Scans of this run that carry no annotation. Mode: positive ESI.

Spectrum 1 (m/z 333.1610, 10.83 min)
mz 263.104 intensity 9999 | mz 263.117 intensity 4001 | mz 219.118 intensity 1000 | mz 277.129 intensity 995
mz 264.116 intensity 888 | mz 218.119 intensity 843 | mz 276.112 intensity 738 | mz 291.138 intensity 666
mz 218.107 intensity 540 | mz 318.167 intensity 514

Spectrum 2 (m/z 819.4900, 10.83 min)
mz 777.442 intensity 9999 | mz 638.366 intensity 7999 | mz 706.018 intensity 6797 | mz 641.838 intensity 6666
mz 239.102 intensity 5597 | mz 785.944 intensity 4666 | mz 727.455 intensity 4532 | mz 382.713 intensity 4398
mz 778.607 intensity 4398 | mz 181.114 intensity 4264

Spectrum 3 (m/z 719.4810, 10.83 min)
mz 719.471 intensity 9999 | mz 696.351 intensity 1999 | mz 105.071 intensity 1269 | mz 134.093 intensity 817
mz 587.299 intensity 744 | mz 607.365 intensity 700 | mz 655.361 intensity 656 | mz 486.525 intensity 540
mz 150.114 intensity 496 | mz 637.845 intensity 496

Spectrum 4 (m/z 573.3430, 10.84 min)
mz 385.178 intensity 9999 | mz 219.164 intensity 3028 | mz 405.134 intensity 3028 | mz 416.734 intensity 2746
mz 255.235 intensity 2533 | mz 531.314 intensity 2393 | mz 284.178 intensity 2252 | mz 475.277 intensity 2181
mz 116.078 intensity 2111 | mz 456.719 intensity 1900

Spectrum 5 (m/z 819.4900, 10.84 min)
mz 752.737 intensity 9999 | mz 777.427 intensity 7446 | mz 419.225 intensity 7339 | mz 133.093 intensity 6380
mz 105.068 intensity 6313 | mz 543.920 intensity 6065 | mz 759.115 intensity 5532 | mz 789.445 intensity 5425
mz 780.115 intensity 5000 | mz 802.341 intensity 4681

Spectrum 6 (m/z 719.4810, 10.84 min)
mz 697.356 intensity 9999 | mz 674.372 intensity 8521 | mz 714.713 intensity 7043 | mz 176.110 intensity 6620
mz 105.073 intensity 6335 | mz 133.082 intensity 6198 | mz 696.894 intensity 5775 | mz 678.327 intensity 5353
mz 639.287 intensity 5211 | mz 241.178 intensity 5068

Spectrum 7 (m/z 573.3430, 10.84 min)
mz 573.344 intensity 9999 | mz 385.184 intensity 2661 | mz 105.072 intensity 2085 | mz 425.259 intensity 1278
mz 89.061 intensity 805 | mz 520.231 intensity 805 | mz 385.162 intensity 784 | mz 476.715 intensity 722
mz 475.299 intensity 619 | mz 552.956 intensity 619

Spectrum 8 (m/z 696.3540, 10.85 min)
mz 674.346 intensity 9999 | mz 105.072 intensity 3999 | mz 133.089 intensity 3791 | mz 89.059 intensity 3240
mz 666.875 intensity 3240 | mz 157.122 intensity 3103 | mz 534.464 intensity 3032 | mz 385.175 intensity 2965
mz 117.103 intensity 2895 | mz 347.198 intensity 2482

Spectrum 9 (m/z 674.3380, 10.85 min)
mz 652.356 intensity 9999 | mz 652.330 intensity 8180 | mz 348.199 intensity 6734 | mz 385.176 intensity 5575
mz 652.833 intensity 4200 | mz 644.850 intensity 3910 | mz 105.074 intensity 3754 | mz 557.275 intensity 3331
mz 177.118 intensity 3303 | mz 644.342 intensity 3259

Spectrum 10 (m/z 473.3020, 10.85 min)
mz 399.701 intensity 9999 | mz 315.165 intensity 8157 | mz 145.102 intensity 7344 | mz 305.217 intensity 6730
mz 426.281 intensity 6730 | mz 258.993 intensity 6527 | mz 391.144 intensity 6323 | mz 433.270 intensity 6120
mz 442.281 intensity 5917 | mz 235.134 intensity 5713

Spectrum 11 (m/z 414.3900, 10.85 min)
mz 396.421 intensity 9999 | mz 378.420 intensity 3330 | mz 187.148 intensity 2448 | mz 119.086 intensity 2284
mz 397.425 intensity 2119 | mz 182.088 intensity 2036 | mz 379.316 intensity 1623 | mz 137.134 intensity 1073
mz 202.166 intensity 1073 | mz 135.124 intensity 1045

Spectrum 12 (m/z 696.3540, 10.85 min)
mz 105.072 intensity 9999 | mz 630.431 intensity 9964 | mz 133.092 intensity 5632 | mz 666.364 intensity 5370
mz 225.130 intensity 4939 | mz 538.895 intensity 4939 | mz 105.079 intensity 4844 | mz 463.266 intensity 3897
mz 242.119 intensity 3724 | mz 667.560 intensity 3724

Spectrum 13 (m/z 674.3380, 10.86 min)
mz 652.330 intensity 9999 | mz 133.089 intensity 8630 | mz 644.856 intensity 6348 | mz 105.068 intensity 5511
mz 89.065 intensity 4111 | mz 105.075 intensity 4061 | mz 633.351 intensity 3983 | mz 498.300 intensity 3857
mz 87.046 intensity 3477 | mz 459.222 intensity 2972

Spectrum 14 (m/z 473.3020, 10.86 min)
mz 315.162 intensity 9999 | mz 299.046 intensity 2911 | mz 174.072 intensity 2279 | mz 133.093 intensity 2089
mz 173.141 intensity 2089 | mz 401.731 intensity 1962 | mz 274.069 intensity 1771 | mz 351.066 intensity 1708
mz 407.130 intensity 1708 | mz 157.098 intensity 1646

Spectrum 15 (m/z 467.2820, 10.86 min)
mz 385.178 intensity 9999 | mz 386.181 intensity 1984

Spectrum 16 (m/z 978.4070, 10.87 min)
mz 978.397 intensity 9999 | mz 625.259 intensity 134 | mz 809.941 intensity 82 | mz 653.298 intensity 74

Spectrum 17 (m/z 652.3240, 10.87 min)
mz 652.331 intensity 9999 | mz 622.865 intensity 1351 | mz 105.066 intensity 994 | mz 630.326 intensity 860
mz 105.074 intensity 806 | mz 623.360 intensity 806 | mz 401.163 intensity 708 | mz 511.381 intensity 604
mz 402.323 intensity 523 | mz 611.335 intensity 490

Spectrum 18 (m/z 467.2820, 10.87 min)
mz 385.178 intensity 9999 | mz 386.184 intensity 1516

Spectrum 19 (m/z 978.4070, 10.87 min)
mz 978.396 intensity 9999 | mz 849.879 intensity 61

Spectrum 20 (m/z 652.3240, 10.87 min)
mz 652.324 intensity 9999 | mz 89.061 intensity 4747 | mz 105.078 intensity 2161 | mz 133.085 intensity 2094
mz 630.314 intensity 2059 | mz 105.070 intensity 1887 | mz 311.954 intensity 1681 | mz 511.403 intensity 1545
mz 534.297 intensity 1510 | mz 630.339 intensity 1442

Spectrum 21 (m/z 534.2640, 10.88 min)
mz 331.180 intensity 9999 | mz 482.248 intensity 9862 | mz 243.205 intensity 9176 | mz 309.162 intensity 9176
mz 523.266 intensity 8765 | mz 435.241 intensity 7805 | mz 271.146 intensity 7668 | mz 409.209 intensity 7668
mz 352.360 intensity 7120 | mz 452.270 intensity 6439

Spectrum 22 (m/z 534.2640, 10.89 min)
mz 352.356 intensity 9999 | mz 309.664 intensity 5630 | mz 105.072 intensity 5431 | mz 177.174 intensity 4597
mz 257.146 intensity 4143 | mz 499.233 intensity 3691 | mz 453.236 intensity 3431 | mz 337.168 intensity 2977
mz 482.739 intensity 2848 | mz 317.158 intensity 2589

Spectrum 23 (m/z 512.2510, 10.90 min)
mz 214.146 intensity 9999 | mz 327.224 intensity 5113 | mz 105.070 intensity 2529 | mz 319.174 intensity 2107
mz 86.092 intensity 1563 | mz 476.250 intensity 1532 | mz 504.277 intensity 1417 | mz 460.250 intensity 1379
mz 201.106 intensity 1303 | mz 300.244 intensity 1226

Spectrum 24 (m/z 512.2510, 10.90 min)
mz 214.149 intensity 9999 | mz 299.236 intensity 8810 | mz 154.092 intensity 6681 | mz 327.234 intensity 5908
mz 86.099 intensity 4779 | mz 186.144 intensity 4716 | mz 299.248 intensity 4580 | mz 300.233 intensity 4059
mz 168.139 intensity 3405 | mz 419.217 intensity 2881

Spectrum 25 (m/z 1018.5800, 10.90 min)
mz 1018.571 intensity 9999 | mz 973.512 intensity 210 | mz 992.328 intensity 105 | mz 726.621 intensity 89
mz 576.259 intensity 86 | mz 821.704 intensity 76 | mz 336.997 intensity 70 | mz 804.261 intensity 70
mz 668.211 intensity 67 | mz 730.355 intensity 67

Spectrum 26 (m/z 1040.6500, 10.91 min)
mz 254.191 intensity 9999 | mz 1023.591 intensity 7524 | mz 1024.586 intensity 6751 | mz 89.060 intensity 6666
mz 1025.578 intensity 6487 | mz 133.084 intensity 5524 | mz 357.220 intensity 5524 | mz 1024.622 intensity 5085
mz 329.217 intensity 4471 | mz 956.878 intensity 4207

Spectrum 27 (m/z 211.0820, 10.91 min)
mz 196.090 intensity 9999 | mz 153.070 intensity 2676 | mz 153.081 intensity 2210 | mz 168.090 intensity 1870
mz 167.084 intensity 1706 | mz 168.098 intensity 1405 | mz 182.070 intensity 1300 | mz 169.099 intensity 1221
mz 193.102 intensity 845 | mz 193.094 intensity 771

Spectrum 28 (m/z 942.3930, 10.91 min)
mz 942.380 intensity 9999 | mz 921.015 intensity 462 | mz 804.331 intensity 313 | mz 805.808 intensity 245
mz 588.757 intensity 188 | mz 806.346 intensity 182 | mz 924.695 intensity 182 | mz 448.287 intensity 165
mz 447.155 intensity 160 | mz 711.291 intensity 160

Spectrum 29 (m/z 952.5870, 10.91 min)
mz 952.577 intensity 9999 | mz 133.090 intensity 1675 | mz 935.582 intensity 1338 | mz 477.272 intensity 1164
mz 935.537 intensity 898 | mz 373.226 intensity 669 | mz 177.111 intensity 660 | mz 662.375 intensity 632
mz 865.494 intensity 623 | mz 936.544 intensity 555

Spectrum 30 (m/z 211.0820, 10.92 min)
mz 196.089 intensity 9999 | mz 153.067 intensity 4552 | mz 168.093 intensity 2899 | mz 195.081 intensity 1935
mz 167.086 intensity 1897 | mz 153.076 intensity 1694 | mz 152.065 intensity 1518 | mz 178.076 intensity 1499
mz 142.073 intensity 1347 | mz 196.105 intensity 1309

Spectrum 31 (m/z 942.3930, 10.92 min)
mz 942.390 intensity 9999 | mz 747.355 intensity 339 | mz 896.439 intensity 294 | mz 603.211 intensity 243
mz 692.955 intensity 232 | mz 299.125 intensity 226 | mz 936.060 intensity 226 | mz 856.368 intensity 187
mz 93.871 intensity 158 | mz 747.390 intensity 158

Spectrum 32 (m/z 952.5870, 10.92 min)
mz 952.579 intensity 9999 | mz 935.547 intensity 1629 | mz 477.287 intensity 1465 | mz 936.565 intensity 998
mz 177.124 intensity 777 | mz 461.267 intensity 638 | mz 329.190 intensity 619 | mz 897.472 intensity 583
mz 309.205 intensity 527 | mz 133.088 intensity 468

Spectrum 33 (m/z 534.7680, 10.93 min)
mz 210.158 intensity 9999 | mz 161.130 intensity 4901 | mz 283.106 intensity 4701 | mz 385.179 intensity 4501
mz 482.252 intensity 4400 | mz 413.177 intensity 4099 | mz 482.748 intensity 4000 | mz 259.084 intensity 3699
mz 213.120 intensity 3601 | mz 110.064 intensity 3199

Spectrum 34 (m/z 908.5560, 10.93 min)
mz 908.543 intensity 9999 | mz 891.528 intensity 3769 | mz 683.432 intensity 2337 | mz 133.085 intensity 2297
mz 892.532 intensity 2191 | mz 787.467 intensity 2153 | mz 177.119 intensity 2102 | mz 891.502 intensity 1837
mz 788.445 intensity 1767 | mz 262.811 intensity 1689

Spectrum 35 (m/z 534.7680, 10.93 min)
mz 210.148 intensity 9999 | mz 527.313 intensity 5493 | mz 210.157 intensity 5338 | mz 227.106 intensity 4087
mz 385.181 intensity 3549 | mz 519.827 intensity 2880 | mz 432.289 intensity 2613 | mz 436.363 intensity 2613
mz 453.381 intensity 2546 | mz 409.139 intensity 2412

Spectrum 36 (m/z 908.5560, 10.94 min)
mz 908.559 intensity 9999 | mz 891.540 intensity 2741 | mz 329.193 intensity 2737 | mz 177.116 intensity 1860
mz 892.535 intensity 1360 | mz 309.193 intensity 1169 | mz 787.481 intensity 1152 | mz 892.506 intensity 1108
mz 89.061 intensity 1019 | mz 788.462 intensity 909

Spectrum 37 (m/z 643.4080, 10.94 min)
mz 196.131 intensity 9999 | mz 197.132 intensity 8896 | mz 214.144 intensity 8178 | mz 643.404 intensity 7499
mz 197.144 intensity 7421 | mz 215.148 intensity 6479 | mz 419.235 intensity 4179 | mz 198.148 intensity 3647
mz 428.278 intensity 3493 | mz 529.352 intensity 3374

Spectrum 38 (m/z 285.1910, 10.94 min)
mz 119.086 intensity 9999 | mz 133.102 intensity 9423 | mz 105.070 intensity 6533 | mz 131.084 intensity 4902
mz 147.081 intensity 4858 | mz 91.052 intensity 3664 | mz 105.077 intensity 2976 | mz 187.152 intensity 2578
mz 123.122 intensity 2408 | mz 147.116 intensity 2356

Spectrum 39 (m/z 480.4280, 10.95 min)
mz 133.082 intensity 9999 | mz 281.055 intensity 9975 | mz 319.175 intensity 9591 | mz 156.057 intensity 8499
mz 418.412 intensity 7674 | mz 246.120 intensity 6716 | mz 325.195 intensity 6028 | mz 385.177 intensity 5616
mz 317.160 intensity 5345 | mz 339.206 intensity 4933

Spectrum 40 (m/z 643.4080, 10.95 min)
mz 196.135 intensity 9999 | mz 197.136 intensity 5302 | mz 214.145 intensity 3020 | mz 643.405 intensity 2917
mz 215.148 intensity 2602 | mz 216.156 intensity 2068 | mz 530.360 intensity 1725 | mz 255.234 intensity 1625
mz 530.334 intensity 1575 | mz 429.285 intensity 1490

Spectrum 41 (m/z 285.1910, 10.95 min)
mz 105.070 intensity 9999 | mz 133.105 intensity 7729 | mz 119.083 intensity 7709 | mz 91.054 intensity 7328
mz 173.131 intensity 4531 | mz 107.087 intensity 3755 | mz 159.117 intensity 3418 | mz 175.150 intensity 3032
mz 109.104 intensity 2961 | mz 187.144 intensity 2824

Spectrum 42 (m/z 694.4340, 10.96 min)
mz 87.050 intensity 9999 | mz 415.201 intensity 9061 | mz 178.153 intensity 8123 | mz 184.072 intensity 5781
mz 149.061 intensity 5622 | mz 390.263 intensity 5153 | mz 642.964 intensity 4531 | mz 184.060 intensity 4374
mz 185.082 intensity 4374 | mz 526.099 intensity 4374

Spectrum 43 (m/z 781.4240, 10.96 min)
mz 781.428 intensity 9999 | mz 661.074 intensity 136 | mz 603.381 intensity 101 | mz 502.239 intensity 70
mz 666.880 intensity 65 | mz 193.058 intensity 60 | mz 166.101 intensity 58 | mz 558.339 intensity 57
mz 570.130 intensity 57

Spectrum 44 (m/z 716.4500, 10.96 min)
mz 716.457 intensity 9999 | mz 533.393 intensity 256 | mz 635.385 intensity 211 | mz 703.443 intensity 169
mz 567.348 intensity 146 | mz 322.145 intensity 130 | mz 385.187 intensity 114 | mz 677.327 intensity 114
mz 680.688 intensity 104 | mz 631.352 intensity 101

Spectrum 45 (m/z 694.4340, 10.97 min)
mz 573.803 intensity 9999 | mz 184.081 intensity 8363 | mz 597.502 intensity 7089 | mz 407.947 intensity 6360
mz 401.182 intensity 6178 | mz 333.878 intensity 5635 | mz 677.846 intensity 5453 | mz 681.284 intensity 5271
mz 638.854 intensity 5089 | mz 103.069 intensity 4907

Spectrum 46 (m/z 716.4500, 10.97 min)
mz 716.456 intensity 9999 | mz 385.181 intensity 337 | mz 635.328 intensity 213 | mz 452.237 intensity 189
mz 480.018 intensity 184 | mz 155.076 intensity 175 | mz 183.061 intensity 157 | mz 388.330 intensity 157
mz 115.077 intensity 154 | mz 117.090 intensity 118

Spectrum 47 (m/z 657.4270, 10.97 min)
mz 640.416 intensity 9999 | mz 196.133 intensity 7841 | mz 214.144 intensity 3191 | mz 641.421 intensity 2422
mz 527.331 intensity 2182 | mz 657.425 intensity 1534 | mz 427.287 intensity 498 | mz 215.150 intensity 486
mz 133.085 intensity 468 | mz 197.142 intensity 384

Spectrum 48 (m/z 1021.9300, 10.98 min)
mz 863.040 intensity 9999 | mz 385.194 intensity 6629 | mz 896.892 intensity 6065 | mz 679.877 intensity 5956

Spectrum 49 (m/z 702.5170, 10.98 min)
mz 503.311 intensity 9999 | mz 133.086 intensity 5960 | mz 177.113 intensity 4357 | mz 672.446 intensity 3897
mz 662.351 intensity 3026 | mz 415.256 intensity 2384 | mz 680.402 intensity 2064 | mz 680.907 intensity 2064
mz 619.831 intensity 2017 | mz 233.169 intensity 1971

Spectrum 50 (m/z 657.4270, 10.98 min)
mz 640.417 intensity 9999 | mz 196.134 intensity 6772 | mz 214.144 intensity 2634 | mz 641.425 intensity 2309
mz 657.428 intensity 1612 | mz 527.333 intensity 1290 | mz 427.292 intensity 711 | mz 459.280 intensity 600
mz 427.269 intensity 355 | mz 528.344 intensity 310

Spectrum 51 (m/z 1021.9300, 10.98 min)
mz 1021.917 intensity 9999 | mz 1022.417 intensity 7094 | mz 1021.412 intensity 2182 | mz 1022.289 intensity 64

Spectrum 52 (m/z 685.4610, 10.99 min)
mz 640.414 intensity 9999 | mz 196.132 intensity 6611 | mz 641.418 intensity 5678 | mz 605.428 intensity 3423
mz 214.141 intensity 2309 | mz 614.816 intensity 1424 | mz 606.427 intensity 1378 | mz 314.206 intensity 1362
mz 527.337 intensity 1295 | mz 214.149 intensity 1221

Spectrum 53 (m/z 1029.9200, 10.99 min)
mz 900.855 intensity 9999 | mz 671.824 intensity 5971 | mz 900.875 intensity 5971 | mz 941.588 intensity 5223
mz 1016.308 intensity 5223 | mz 990.638 intensity 4776 | mz 62.997 intensity 4181 | mz 986.383 intensity 4181
mz 625.200 intensity 3731 | mz 743.210 intensity 3731

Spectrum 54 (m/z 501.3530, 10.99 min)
mz 379.162 intensity 9999 | mz 501.356 intensity 2400 | mz 461.258 intensity 773 | mz 379.138 intensity 608
mz 269.799 intensity 572 | mz 383.184 intensity 548 | mz 254.885 intensity 500 | mz 461.299 intensity 429
mz 483.427 intensity 429 | mz 377.169 intensity 382

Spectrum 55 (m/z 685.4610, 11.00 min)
mz 640.416 intensity 9999 | mz 196.136 intensity 7958 | mz 214.151 intensity 4646 | mz 641.421 intensity 3955
mz 640.446 intensity 3510 | mz 605.431 intensity 2993 | mz 527.343 intensity 2678 | mz 196.124 intensity 1987
mz 527.320 intensity 1417 | mz 186.152 intensity 1367

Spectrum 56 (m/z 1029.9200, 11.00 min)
mz 242.121 intensity 9999 | mz 1025.168 intensity 8208 | mz 899.529 intensity 6223 | mz 742.342 intensity 5564
mz 934.350 intensity 4905 | mz 798.334 intensity 3773 | mz 689.263 intensity 3111 | mz 733.695 intensity 3017
mz 981.421 intensity 2923 | mz 1008.776 intensity 2923

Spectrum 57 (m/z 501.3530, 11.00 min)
mz 379.156 intensity 9999 | mz 379.168 intensity 6382 | mz 379.184 intensity 2497 | mz 461.271 intensity 2424
mz 380.161 intensity 1934 | mz 329.071 intensity 1469 | mz 386.180 intensity 1387 | mz 305.153 intensity 1175
mz 295.175 intensity 1028 | mz 338.263 intensity 832

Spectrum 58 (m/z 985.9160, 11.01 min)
mz 985.905 intensity 9999 | mz 856.859 intensity 234 | mz 869.366 intensity 217 | mz 885.788 intensity 92
mz 89.066 intensity 79 | mz 838.951 intensity 74 | mz 849.357 intensity 67 | mz 281.119 intensity 65
mz 833.352 intensity 62 | mz 734.792 intensity 57

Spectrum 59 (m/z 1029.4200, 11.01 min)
mz 1029.407 intensity 9999 | mz 1017.746 intensity 402 | mz 671.293 intensity 366 | mz 772.292 intensity 366
mz 259.117 intensity 331 | mz 659.465 intensity 331 | mz 581.318 intensity 307 | mz 837.301 intensity 295
mz 399.814 intensity 284 | mz 785.332 intensity 284

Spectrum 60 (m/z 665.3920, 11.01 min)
mz 353.221 intensity 9999 | mz 530.266 intensity 9162 | mz 638.453 intensity 4487 | mz 465.247 intensity 3833
mz 334.156 intensity 3084 | mz 462.667 intensity 3084 | mz 491.300 intensity 2990 | mz 563.477 intensity 2990
mz 578.861 intensity 2899 | mz 207.100 intensity 2805

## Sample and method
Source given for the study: cover crops
Preparation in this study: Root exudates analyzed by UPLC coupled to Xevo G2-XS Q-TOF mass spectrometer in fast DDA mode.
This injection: material: root exudate
Dataset: CoverCrop RootExudates LCMS/MS DDA
MassIVE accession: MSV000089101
